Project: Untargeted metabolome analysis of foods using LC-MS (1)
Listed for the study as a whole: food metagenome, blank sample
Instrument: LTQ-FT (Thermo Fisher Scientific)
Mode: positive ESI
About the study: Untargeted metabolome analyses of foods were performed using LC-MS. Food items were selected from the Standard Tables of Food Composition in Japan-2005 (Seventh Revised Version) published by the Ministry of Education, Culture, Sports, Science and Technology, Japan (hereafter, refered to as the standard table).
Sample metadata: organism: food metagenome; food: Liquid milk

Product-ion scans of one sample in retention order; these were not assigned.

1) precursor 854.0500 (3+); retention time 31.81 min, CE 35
1999.9594(0.062), 1995.8683(0.147), 1993.6141(0.024),
1989.9005(0.027), 1986.6874(0.047), 1978.2987(0.070),
1976.3815(0.106), 1970.1693(0.057), 1940.7633(0.036),
1904.6207(0.048), 1216.4276(0.028), 1208.0182(0.034),
1159.8098(0.030), 1158.9606(0.023), 1150.2440(0.037),
1105.6593(0.034), 1102.2153(0.023), 1101.3853(0.032),
1086.3457(0.027), 1028.6674(0.023), 978.5067(0.025),
977.5203(0.079), 907.6993(0.025), 843.2502(0.062),
842.4582(0.095), 821.8105(1.000), 815.9078(0.451),
810.2164(0.058), 793.1412(0.026), 792.5217(0.052),
747.4863(0.049), 743.4493(0.056), 735.2130(0.043),
728.6760(0.061), 679.5247(0.049), 632.4086(0.024)

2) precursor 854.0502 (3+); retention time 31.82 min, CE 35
1991.8768(0.036), 1987.9039(0.039), 1980.1561(0.044),
1975.8953(0.056), 1968.5541(0.065), 1965.3497(0.035),
1963.2172(0.063), 1958.2079(0.033), 1950.5729(0.039),
1947.8766(0.116), 1934.7919(0.036), 1928.0071(0.077),
1926.6833(0.032), 1914.7190(0.078), 1216.6274(0.050),
1199.1167(0.035), 1158.8820(0.032), 1105.6232(0.038),
1101.4012(0.046), 977.5784(0.084), 965.2771(0.042),
907.5258(0.038), 876.4777(0.046), 842.8163(0.086),
836.9122(0.032), 821.6453(1.000), 815.8385(0.333),
810.3503(0.046), 792.6460(0.063), 747.4529(0.037),
743.6890(0.070), 728.5212(0.034), 679.4882(0.062),
664.1693(0.042), 632.4257(0.036), 615.5123(0.038)

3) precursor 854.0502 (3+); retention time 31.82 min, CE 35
1987.7903(0.040), 1984.3827(0.076), 1981.5653(0.029),
1980.0980(0.049), 1972.3123(0.034), 1960.1179(0.099),
1955.4713(0.403), 1954.1737(0.138), 1909.3010(0.040),
1863.9584(0.038), 1863.2083(0.063), 1825.9891(0.060),
1217.4246(0.027), 1207.7401(0.043), 1200.4512(0.031),
1198.9601(0.030), 1151.0535(0.028), 1150.2974(0.049),
1029.9515(0.037), 978.6024(0.041), 977.5247(0.055),
965.1699(0.030), 916.2631(0.032), 843.2973(0.059),
842.3246(0.030), 822.7170(0.038), 821.8168(1.000),
815.9636(0.250), 810.0511(0.086), 792.7701(0.064),
743.5439(0.034), 728.5480(0.061), 681.3445(0.045),
679.5531(0.035), 632.3257(0.028), 615.4045(0.029)

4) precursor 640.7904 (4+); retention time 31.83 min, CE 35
1989.1456(0.048), 1972.8341(0.035), 1970.9021(0.053),
1957.4652(0.039), 1955.8619(0.049), 1029.4803(0.042),
977.5369(0.078), 876.5244(0.061), 805.6385(0.160),
799.8572(0.094), 793.6533(0.031), 792.7235(0.085),
767.8997(0.040), 767.2410(0.045), 761.5599(0.039),
747.4973(0.079), 728.6268(0.063), 724.4848(0.055),
718.7526(0.035), 686.8414(0.043), 681.0411(0.035),
664.5977(0.069), 632.3543(1.000), 628.0698(0.388),
612.2900(0.196), 607.9525(0.152), 605.8205(0.072),
600.5678(0.035), 599.6539(0.170), 562.6250(0.196),
556.4981(0.057), 550.6477(0.043), 528.9136(0.172),
503.3491(0.041), 491.8176(0.031), 486.2504(0.066)

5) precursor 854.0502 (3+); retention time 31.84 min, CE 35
1994.3479(0.027), 1991.8699(0.029), 1990.0822(0.112),
1984.5475(0.087), 1978.8197(0.037), 1975.1667(0.040),
1963.8049(0.044), 1918.5502(0.028), 1907.5203(0.036),
1894.1693(0.028), 1217.9077(0.045), 1209.2468(0.033),
1151.0510(0.044), 1102.7268(0.030), 1087.4884(0.044),
1032.6039(0.035), 1030.2572(0.030), 978.5627(0.032),
977.6103(0.034), 966.1736(0.030), 957.9026(0.028),
908.2146(0.028), 877.6061(0.025), 843.1989(0.124),
822.4235(1.000), 821.8210(0.050), 817.4538(0.042),
816.4702(0.280), 810.6893(0.032), 804.7222(0.025),
793.4830(0.069), 792.6415(0.030), 775.6384(0.026),
729.1213(0.069), 679.7526(0.024), 632.6869(0.025)

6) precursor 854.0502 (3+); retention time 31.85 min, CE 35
1999.6697(0.032), 1993.4832(0.036), 1988.0287(0.054),
1972.3129(0.036), 1970.6156(0.138), 1966.0919(0.072),
1964.4489(0.033), 1960.0050(0.027), 1923.7673(0.031),
1216.7229(0.029), 1207.7124(0.059), 1199.5959(0.033),
1159.0670(0.036), 1151.3762(0.040), 1150.2784(0.027),
1101.4974(0.035), 1088.8174(0.034), 1085.9124(0.033),
1037.6149(0.034), 1031.5906(0.035), 977.4860(0.068),
964.9475(0.029), 876.4566(0.033), 842.7665(0.062),
834.1108(0.042), 821.9193(1.000), 821.1868(0.032),
815.9675(0.316), 809.8820(0.030), 792.5298(0.067),
744.2707(0.028), 743.5190(0.046), 734.9470(0.027),
728.5975(0.061), 679.6807(0.045), 608.3464(0.033)

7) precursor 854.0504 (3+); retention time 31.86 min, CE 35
1998.9581(0.087), 1995.1627(0.069), 1992.9391(0.108),
1983.2449(0.050), 1973.9655(0.037), 1970.1407(0.039),
1962.9777(0.079), 1952.5507(0.073), 1943.1418(0.070),
1935.0375(0.042), 1924.7209(0.089), 1875.8459(0.060),
1208.3214(0.040), 1207.6210(0.028), 1159.1046(0.034),
1150.3109(0.038), 1105.4905(0.033), 1101.1847(0.038),
1086.5868(0.031), 1070.5962(0.026), 977.5096(0.041),
907.4604(0.026), 898.8031(0.027), 876.4600(0.027),
842.9781(0.047), 842.2618(0.062), 834.2545(0.033),
821.6950(1.000), 815.7797(0.280), 810.1976(0.025),
774.6634(0.038), 743.8294(0.042), 728.5836(0.039),
679.6660(0.031), 632.4057(0.041), 615.5879(0.029)

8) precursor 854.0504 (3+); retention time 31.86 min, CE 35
1988.6871(0.033), 1983.0984(0.113), 1974.2302(0.028),
1956.6866(0.025), 1935.3932(0.025), 1922.2264(0.028),
1882.6141(0.023), 1208.4170(0.031), 1207.7515(0.025),
1199.6133(0.030), 1158.9895(0.022), 1150.3152(0.030),
1088.4674(0.024), 1087.2296(0.029), 1086.2361(0.025),
1029.8109(0.032), 978.4941(0.025), 977.5041(0.074),
965.2063(0.041), 916.3398(0.022), 843.3511(0.058),
842.5522(0.026), 834.0960(0.030), 821.8861(1.000),
816.1359(0.308), 815.4658(0.048), 810.0132(0.027),
792.7613(0.068), 784.0648(0.025), 774.4755(0.029),
747.4703(0.041), 743.7447(0.054), 728.5612(0.047),
679.6068(0.040), 664.2115(0.024), 632.4478(0.020)

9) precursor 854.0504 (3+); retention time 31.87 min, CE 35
1988.3118(0.031), 1986.5865(0.055), 1981.3865(0.067),
1966.1256(0.047), 1964.7477(0.045), 1207.9226(0.038),
1199.2349(0.025), 1150.1732(0.042), 1105.5782(0.032),
1101.5089(0.037), 1088.4557(0.027), 1086.1254(0.037),
1037.4573(0.035), 1029.6742(0.046), 978.5772(0.034),
977.5042(0.051), 965.1252(0.024), 876.4865(0.036),
842.7803(0.094), 836.9819(0.036), 822.8674(0.052),
821.8698(1.000), 821.2350(0.024), 816.4438(0.216),
815.7357(0.181), 810.7452(0.026), 810.0331(0.025),
793.1622(0.050), 792.4292(0.048), 783.9724(0.030),
747.4161(0.030), 743.4681(0.037), 729.2584(0.032),
728.3686(0.048), 615.5771(0.029), 608.5064(0.029)

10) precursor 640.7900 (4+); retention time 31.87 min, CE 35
1999.0002(0.338), 1993.0341(0.079), 1989.0968(0.082),
1988.0748(0.194), 1985.9364(0.124), 1978.1375(0.088),
1976.5905(0.187), 1967.9768(0.109), 1952.3528(0.144),
1944.2719(0.086), 977.5264(0.097), 876.4601(0.100),
806.0770(0.077), 792.7382(0.068), 767.4437(0.099),
761.5627(0.121), 747.3420(0.099), 728.4636(0.081),
681.2429(0.077), 664.6879(0.134), 632.4857(1.000),
628.8518(0.072), 628.1079(0.302), 625.6053(0.063),
612.3016(0.235), 607.9607(0.192), 605.6474(0.145),
600.0895(0.156), 599.3679(0.200), 562.5216(0.252),
556.6141(0.085), 553.5588(0.061), 541.9537(0.068),
529.6432(0.065), 528.8813(0.239), 523.4492(0.090)

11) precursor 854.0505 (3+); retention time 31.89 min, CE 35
1997.4935(0.048), 1994.1956(0.042), 1992.8402(0.033),
1988.7570(0.060), 1986.2091(0.061), 1980.7942(0.038),
1977.4437(0.030), 1971.8899(0.050), 1963.3485(0.058),
1944.1752(0.320), 1941.6857(0.068), 1935.9210(0.026),
1216.7118(0.027), 1208.4810(0.036), 1199.5383(0.028),
1150.3296(0.031), 1101.4138(0.036), 1087.5234(0.027),
1086.7554(0.038), 977.4358(0.085), 965.2812(0.043),
876.4814(0.030), 842.6810(0.071), 836.5853(0.032),
821.8875(1.000), 816.7059(0.047), 815.9468(0.250),
794.1238(0.034), 793.2588(0.039), 792.6082(0.039),
747.4536(0.036), 743.7761(0.026), 735.0519(0.025),
729.2503(0.025), 728.2827(0.033), 679.7295(0.040)

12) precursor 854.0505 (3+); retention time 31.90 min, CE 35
1997.6984(0.116), 1995.3243(0.030), 1993.9342(0.388),
1991.5929(0.083), 1988.9200(0.083), 1978.0126(0.090),
1974.3752(0.050), 1965.4182(0.030), 1956.5880(0.039),
1955.6312(0.136), 1901.9056(0.085), 1899.8263(0.048),
1895.7917(0.034), 1840.0676(0.192), 1216.6400(0.031),
1209.0114(0.040), 1151.3561(0.034), 1150.5098(0.040),
1142.4550(0.031), 1105.6212(0.032), 1102.8684(0.032),
1087.5458(0.037), 1086.6101(0.042), 978.6323(0.043),
977.3480(0.046), 907.8086(0.046), 842.4216(0.038),
822.7786(0.154), 821.7877(1.000), 816.3527(0.307),
815.6900(0.169), 810.5705(0.038), 793.8433(0.034),
792.7803(0.050), 728.3809(0.062), 615.5174(0.033)

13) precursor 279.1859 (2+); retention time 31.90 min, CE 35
443.3160(0.022), 442.3350(1.000), 424.3214(0.016),
407.2451(0.013), 369.2737(0.013), 328.1592(0.029),
270.2288(0.038), 230.2079(0.031), 221.6817(0.014),
213.1153(0.011), 204.8820(0.017), 116.0067(0.190)

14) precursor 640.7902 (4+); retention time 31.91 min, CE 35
1987.6482(0.234), 1986.8212(0.060), 1981.1820(0.096),
1975.5822(0.200), 1961.1346(0.063), 1952.1526(0.122),
1940.4720(0.315), 1926.6853(0.086), 1858.5535(0.979),
1838.1409(0.061), 978.3596(0.059), 977.5896(0.130),
876.3984(0.093), 805.8524(0.178), 799.7603(0.116),
767.4326(0.118), 761.3254(0.063), 747.5395(0.134),
729.1296(0.116), 728.3950(0.124), 664.5887(0.174),
632.3599(1.000), 627.9345(0.603), 625.6359(0.055),
612.2176(0.167), 607.8587(0.298), 605.1639(0.069),
600.5214(0.092), 599.6154(0.284), 590.8197(0.072),
562.4540(0.318), 556.4976(0.081), 541.9052(0.055),
528.9626(0.330), 486.0391(0.099), 480.3624(0.104)

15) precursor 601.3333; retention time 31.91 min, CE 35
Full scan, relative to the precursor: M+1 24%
582.8908(0.038), 581.2850(0.011), 571.1463(0.015),
566.6406(0.024), 562.6768(0.013), 548.5307(0.026),
547.2310(0.019), 527.4836(0.016), 504.4511(0.029),
447.7821(0.013), 407.3459(1.000), 398.2526(0.013),
310.2968(0.071), 305.1825(0.011), 213.1921(0.104)

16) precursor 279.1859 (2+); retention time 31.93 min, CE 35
443.4853(0.020), 442.3420(1.000), 424.3586(0.022),
414.4433(0.012), 407.3818(0.015), 369.3850(0.024),
328.2306(0.017), 270.2642(0.034), 230.2040(0.031),
207.7829(0.014), 204.9257(0.011), 115.9548(0.199)

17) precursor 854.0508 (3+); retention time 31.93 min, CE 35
1999.8494(0.023), 1996.1583(0.019), 1994.0189(0.018),
1991.9280(0.036), 1990.2362(0.026), 1988.4236(0.077),
1982.4698(0.042), 1977.8180(0.024), 1975.5458(0.251),
1971.0569(0.027), 1970.1737(0.020), 1965.2566(1.000),
1964.0784(0.023), 1960.9973(0.049), 1960.1173(0.042),
1954.0458(0.084), 1943.4305(0.065), 1936.2960(0.054),
1928.1471(0.023), 1908.5870(0.033), 1894.4984(0.024),
1888.3160(0.035), 1886.4625(0.081), 1877.5623(0.074),
1151.6543(0.018), 965.6194(0.024), 876.7834(0.018),
842.6528(0.064), 822.5690(0.064), 821.7651(0.189),
816.9559(0.033), 816.1481(0.097), 792.7630(0.025),
728.9787(0.024), 672.6708(0.020), 586.2722(0.021)

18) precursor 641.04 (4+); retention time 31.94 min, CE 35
1998.8077(0.085), 1997.7556(0.069), 1996.7714(0.076),
1986.5531(0.172), 1984.9694(0.204), 1983.1825(0.103),
1981.9489(1.000), 1981.1210(0.227), 1976.8448(0.163),
1973.5128(0.769), 1972.0569(0.146), 1968.5890(0.138),
1961.1252(0.179), 1953.4915(0.082), 1937.2313(0.412),
1817.9607(0.075), 876.6128(0.073), 834.0905(0.085),
805.5120(0.070), 800.0458(0.066), 767.3166(0.127),
747.4133(0.095), 728.7682(0.078), 724.4551(0.205),
686.7123(0.081), 680.8981(0.097), 674.9870(0.091),
664.5728(0.189), 632.2901(0.799), 628.6009(0.071),
627.8700(0.154), 612.1539(0.137), 607.7409(0.116),
599.6317(0.146), 562.4208(0.095), 528.8089(0.078)

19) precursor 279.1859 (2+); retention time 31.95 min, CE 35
443.4316(0.294), 442.3062(1.000), 424.5026(0.015),
414.4944(0.017), 407.1651(0.017), 369.2588(0.017),
329.3798(0.012), 328.2348(0.026), 270.2041(0.038),
230.1511(0.030), 229.1219(0.013), 213.0708(0.012),
207.8867(0.021), 204.8478(0.013), 116.9774(0.011),
115.8912(0.236)

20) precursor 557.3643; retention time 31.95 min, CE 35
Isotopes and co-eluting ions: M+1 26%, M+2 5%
516.0142(0.013), 509.0253(0.012), 473.0657(0.014),
442.4171(1.000), 427.3768(0.011), 425.2588(0.023),
424.3864(0.023), 414.4122(0.016), 369.2891(0.040),
343.3701(0.015), 328.3304(0.013), 311.2802(0.021),
230.1651(0.027)

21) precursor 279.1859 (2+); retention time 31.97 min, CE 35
443.4726(0.036), 442.3155(1.000), 424.3710(0.017),
407.2724(0.024), 369.4228(0.024), 343.4003(0.010),
329.1311(0.014), 328.2126(0.025), 270.2266(0.033),
230.3119(0.033), 229.5668(0.012), 213.0309(0.012),
212.0862(0.014), 204.8735(0.018), 115.9971(0.196)

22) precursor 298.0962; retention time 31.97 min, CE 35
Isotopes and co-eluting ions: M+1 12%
162.9724(0.076), 144.9922(0.026), 135.9727(1.000)

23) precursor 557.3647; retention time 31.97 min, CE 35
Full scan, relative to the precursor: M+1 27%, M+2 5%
544.9090(0.017), 539.1651(0.011), 533.4637(0.014),
484.1501(0.010), 442.3614(1.000), 424.3047(0.015),
407.2486(0.038), 369.2779(0.068), 329.3542(0.046),
328.1012(0.013), 229.9920(0.012)

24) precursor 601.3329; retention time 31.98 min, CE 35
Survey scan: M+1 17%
592.5471(0.035), 585.1146(0.017), 582.9969(0.031),
571.7778(0.041), 558.8705(0.011), 543.9655(0.018),
534.0483(0.024), 504.4611(0.032), 494.1406(0.013),
471.0933(0.019), 467.0135(0.015), 407.3171(1.000),
310.3439(0.075), 213.2032(0.070)

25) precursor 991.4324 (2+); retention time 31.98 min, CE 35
1982.8475(0.016), 1981.5731(0.028), 1976.4773(0.035),
1968.8303(1.000), 1965.9104(0.177), 1963.8386(0.246),
1961.3547(0.047), 1959.0621(0.672), 1956.0814(0.015),
1954.8708(0.036), 1953.6420(0.093), 1951.4347(0.356),
1950.4601(0.080), 1944.2968(0.824), 1939.4171(0.018),
1933.1809(0.083), 1928.3617(0.028), 1919.2469(0.031),
1901.0520(0.070), 1885.5331(0.023), 1859.8519(0.029),
1853.1624(0.033), 1837.2142(0.038), 1806.2576(0.030),
1804.1560(0.078), 1779.6034(0.282), 1708.0709(0.016),
1602.6193(0.017), 1202.8846(0.017), 983.2456(0.015),
977.5599(0.025), 973.8065(0.030), 965.2986(0.021),
894.3541(0.023), 747.5229(0.025), 474.3011(0.022)

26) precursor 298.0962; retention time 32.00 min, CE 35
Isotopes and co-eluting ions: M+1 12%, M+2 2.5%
162.9746(0.103), 144.9755(0.034), 135.9249(1.000),
96.9621(0.013)

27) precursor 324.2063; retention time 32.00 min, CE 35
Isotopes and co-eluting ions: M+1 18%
268.1575(1.000), 212.0705(0.015)

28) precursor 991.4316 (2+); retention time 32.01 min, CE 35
1983.0739(0.091), 1982.1302(0.119), 1980.8635(0.042),
1978.4913(0.147), 1974.8538(0.137), 1973.3751(0.073),
1971.2820(0.072), 1970.4000(0.037), 1969.5070(0.219),
1967.5286(0.081), 1963.6095(0.045), 1960.4387(0.039),
1953.2201(1.000), 1952.4935(0.200), 1949.2621(0.111),
1947.7487(0.074), 1942.6383(0.082), 1940.8811(0.045),
1935.2122(0.063), 1926.9877(0.053), 1911.9523(0.078),
1907.7258(0.039), 1900.3373(0.242), 1891.8871(0.038),
1884.8909(0.184), 1834.8021(0.097), 1706.8544(0.053),
1106.4662(0.041), 1105.4261(0.039), 1088.7130(0.042),
977.4775(0.111), 974.5151(0.126), 971.3903(0.037),
876.9150(0.036), 854.3281(0.044), 748.4834(0.044)

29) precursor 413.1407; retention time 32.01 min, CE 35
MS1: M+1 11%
281.1505(1.000), 268.1629(0.025)

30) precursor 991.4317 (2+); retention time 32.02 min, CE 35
1979.6140(0.101), 1978.0846(0.427), 1976.2532(1.000),
1970.2753(0.080), 1961.8103(0.180), 1959.8274(0.368),
1956.8357(0.342), 1949.2404(0.046), 1944.2882(0.091),
1941.5050(0.226), 1935.8375(0.181), 1929.6716(0.052),
1928.1018(0.049), 1919.0778(0.085), 1913.6205(0.568),
1910.9875(0.240), 1889.9504(0.194), 1882.2977(0.207),
1881.6442(0.083), 1876.8558(0.255), 1706.5240(0.048),
1575.5070(0.064), 1490.7660(0.057), 1479.5852(0.052),
1361.7413(0.069), 1233.4883(0.070), 1216.4883(0.102),
1105.6873(0.082), 977.5601(0.139), 974.0768(0.090),
947.4744(0.052), 876.6824(0.159), 853.9564(0.132),
845.1583(0.045), 731.6954(0.054), 474.1925(0.054)

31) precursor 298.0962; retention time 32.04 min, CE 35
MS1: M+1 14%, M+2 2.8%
238.0991(0.012), 162.8967(0.090), 144.9409(0.030),
136.0402(1.000), 96.9529(0.014)

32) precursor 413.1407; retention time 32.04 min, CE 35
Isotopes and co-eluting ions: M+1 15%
380.8254(0.013), 311.2566(0.011), 294.1773(0.014),
281.0768(1.000), 268.1914(0.020)

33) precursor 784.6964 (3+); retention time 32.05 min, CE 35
1997.0673(0.018), 1995.6517(0.025), 1993.0377(0.042),
1986.4871(0.033), 1985.7462(0.023), 1982.2074(1.000),
1980.1549(0.051), 1974.9977(0.045), 1956.4415(0.020),
1951.3680(0.021), 1940.8536(0.030), 1865.2357(0.024),
1797.8933(0.018), 1776.7804(0.022), 1105.4484(0.026),
1103.8026(0.022), 1055.9116(0.032), 1046.3459(0.025),
1037.2983(0.019), 991.8164(0.040), 977.5117(0.078),
974.0692(0.020), 876.4529(0.028), 854.0135(0.048),
845.3741(0.025), 815.8992(0.023), 773.9868(0.025),
773.2579(0.068), 770.0823(0.022), 747.3950(0.029),
730.3458(0.020), 688.6777(0.018), 647.4316(0.025),
646.5040(0.037), 624.5291(0.018), 503.4148(0.021)

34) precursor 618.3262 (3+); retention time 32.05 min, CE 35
1852.1676(0.368), 1851.0902(0.128), 1839.1096(0.396),
1772.2050(0.250), 1130.6067(0.120), 1017.1888(0.079),
942.9029(0.116), 862.3238(0.323), 861.4519(1.000),
859.4050(0.119), 849.9821(0.107), 798.3326(0.078),
796.9005(0.307), 788.7031(0.178), 787.6813(0.204),
740.5528(0.221), 739.6658(0.689), 718.2870(0.110),
687.3172(0.171), 683.2986(0.544), 674.0610(0.126),
633.7443(0.081), 607.4416(0.109), 575.8514(0.152),
574.5669(0.664), 568.9284(0.296), 568.1514(0.092),
565.9903(0.116), 563.9823(0.081), 531.7194(0.169),
509.5070(0.076), 495.9013(0.096), 489.2986(0.115),
472.2153(0.157), 456.3823(0.116), 244.1141(0.084)

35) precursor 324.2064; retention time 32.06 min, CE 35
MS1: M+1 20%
268.1443(1.000), 212.1186(0.023)

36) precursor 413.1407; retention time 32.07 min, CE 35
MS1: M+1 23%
281.7238(0.017), 281.0859(1.000), 268.2880(0.064)

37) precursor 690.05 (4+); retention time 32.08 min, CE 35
1999.5520(0.171), 1995.0281(0.090), 1991.2141(0.170),
1974.0555(0.162), 1973.0593(0.175), 1963.1682(0.131),
1952.4176(0.090), 1951.2815(0.182), 1940.1898(0.126),
1892.7726(0.161), 1876.9135(0.220), 916.2176(0.197),
915.2509(1.000), 907.7099(0.087), 906.9502(0.102),
906.3058(0.200), 871.3674(0.147), 866.0460(0.081),
865.3577(0.120), 797.3107(0.365), 782.5209(0.093),
759.1946(0.346), 753.4658(0.164), 717.0359(0.267),
716.2665(0.245), 710.3882(0.096), 677.7007(0.121),
673.2977(0.115), 668.3760(0.124), 631.3264(0.204),
630.5551(0.479), 626.0939(0.138), 611.2394(0.101),
465.8893(0.088), 465.0793(0.896), 455.9847(0.099)

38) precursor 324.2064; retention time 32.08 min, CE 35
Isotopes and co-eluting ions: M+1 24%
268.1309(1.000), 212.1259(0.027)

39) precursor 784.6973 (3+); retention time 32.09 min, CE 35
1997.8866(0.096), 1996.8431(0.349), 1995.6165(0.257),
1994.3639(0.065), 1993.0828(1.000), 1991.6868(0.329),
1990.5031(0.326), 1989.3329(0.326), 1986.0490(0.051),
1976.9486(0.046), 1970.7950(0.461), 1966.6820(0.483),
1965.5598(0.050), 1961.9979(0.044), 1956.8768(0.274),
1947.3811(0.099), 1945.4608(0.048), 1942.1029(0.139),
1923.7184(0.061), 1912.9221(0.435), 1907.5135(0.681),
1905.3954(0.052), 1895.5765(0.118), 1873.6090(0.056),
1867.7345(0.074), 1826.7584(0.136), 1103.3856(0.057),
1055.8734(0.060), 1046.2119(0.061), 991.7465(0.072),
977.6625(0.089), 927.3537(0.062), 845.3712(0.054),
773.4310(0.105), 747.5557(0.062), 646.5485(0.057)

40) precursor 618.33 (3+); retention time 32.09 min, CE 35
1774.4470(0.062), 1532.8824(0.138), 942.6355(0.092),
868.9892(0.110), 862.1765(0.332), 861.3723(1.000),
858.8708(0.242), 853.0317(0.340), 852.0627(0.185),
850.3348(0.233), 812.6748(0.067), 805.2083(0.075),
796.7824(0.784), 788.5610(0.232), 739.8706(0.598),
738.4056(0.078), 731.3997(0.146), 683.7167(0.106),
683.1086(0.516), 673.9101(0.119), 671.6145(0.087),
607.0905(0.880), 603.8591(0.097), 602.9970(0.124),
601.2502(0.092), 574.5066(0.750), 569.2816(0.391),
567.4011(0.186), 531.4640(0.220), 515.9702(0.072),
503.2098(0.096), 493.7861(0.085), 489.4449(0.078),
486.8367(0.069), 472.2244(0.072), 457.0207(0.069)
